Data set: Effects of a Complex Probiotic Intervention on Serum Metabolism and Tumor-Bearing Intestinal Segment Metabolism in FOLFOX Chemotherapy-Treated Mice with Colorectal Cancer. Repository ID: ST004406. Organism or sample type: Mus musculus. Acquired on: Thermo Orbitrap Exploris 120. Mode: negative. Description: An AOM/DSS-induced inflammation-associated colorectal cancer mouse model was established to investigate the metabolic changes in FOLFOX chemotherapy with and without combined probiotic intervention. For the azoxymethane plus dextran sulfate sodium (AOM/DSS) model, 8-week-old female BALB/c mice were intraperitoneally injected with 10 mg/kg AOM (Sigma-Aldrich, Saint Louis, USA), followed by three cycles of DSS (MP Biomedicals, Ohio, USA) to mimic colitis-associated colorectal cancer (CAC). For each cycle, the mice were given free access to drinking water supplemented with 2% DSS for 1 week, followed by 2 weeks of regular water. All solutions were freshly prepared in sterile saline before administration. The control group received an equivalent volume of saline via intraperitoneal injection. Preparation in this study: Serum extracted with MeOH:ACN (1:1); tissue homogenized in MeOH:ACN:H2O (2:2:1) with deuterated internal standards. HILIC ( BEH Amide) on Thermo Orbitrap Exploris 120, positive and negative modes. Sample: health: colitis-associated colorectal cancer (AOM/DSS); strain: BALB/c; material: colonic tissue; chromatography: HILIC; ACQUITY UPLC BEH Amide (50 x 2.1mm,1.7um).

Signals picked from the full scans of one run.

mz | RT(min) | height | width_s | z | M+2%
390.899 | 4.54 | 2.4e5 | 10 | - | -
629.894 | 4.54 | 1.6e5 | 8 | - | -
462.065 | 4.55 | 1.5e6 | 3 | 1 | -
230.529 | 4.55 | 7.8e5 | 3 | - | -
560.042 | 4.55 | 4.3e5 | 3 | - | -
651.876 | 4.55 | 2.6e5 | 9 | - | -
330.095 | 4.55 | 1.8e5 | 7 | - | -
368.050 | 4.55 | 1.5e5 | 7 | - | -
305.067 | 4.56 | 1.5e6 | 3 | 2 | -
709.119 | 4.56 | 1.1e6 | 3 | 1 | 14
400.027 | 4.56 | 7.5e5 | 3 | - | -
165.040 | 4.56 | 2.6e5 | 52 | - | -
667.062 | 4.56 | 1.7e5 | 3 | - | -
731.101 | 4.56 | 1.7e5 | 2 | - | -
807.096 | 4.56 | 1.5e5 | 3 | - | -
617.006 | 4.60 | 3.7e5 | 7 | - | -
812.959 | 4.60 | 2.1e5 | 7 | - | -
562.075 | 4.60 | 1.6e5 | 7 | 1 | -
736.965 | 4.60 | 1.6e5 | 8 | - | -
443.035 | 4.60 | 1.6e5 | 7 | - | -
519.030 | 4.61 | 7.1e5 | 7 | 1 | -
323.076 | 4.61 | 5.1e5 | 6 | - | -
421.053 | 4.61 | 4.9e5 | 7 | - | -
714.983 | 4.61 | 2.8e5 | 7 | - | -
541.012 | 4.61 | 2.4e5 | 8 | - | -
702.095 | 4.61 | 2.2e5 | 5 | 1 | -
638.988 | 4.61 | 1.9e5 | 7 | - | -
191.004 | 4.61 | 1.5e5 | 43 | - | -
604.119 | 4.62 | 2.0e5 | 5 | - | -
800.072 | 4.62 | 1.9e5 | 5 | - | -
378.011 | 4.63 | 1.3e6 | 9 | 1 | 5
392.071 | 4.63 | 5.0e5 | 4 | 1 | -
425.144 | 4.63 | 3.6e5 | 5 | 1 | -
646.166 | 4.63 | 1.9e5 | 5 | - | -
490.047 | 4.63 | 1.7e5 | 4 | - | -
475.988 | 4.64 | 1.7e6 | 10 | 1 | 4
561.076 | 4.64 | 9.1e5 | 6 | - | -
573.964 | 4.64 | 7.5e5 | 10 | - | -
463.100 | 4.64 | 7.0e5 | 6 | 1 | -
659.053 | 4.64 | 6.1e5 | 6 | - | -
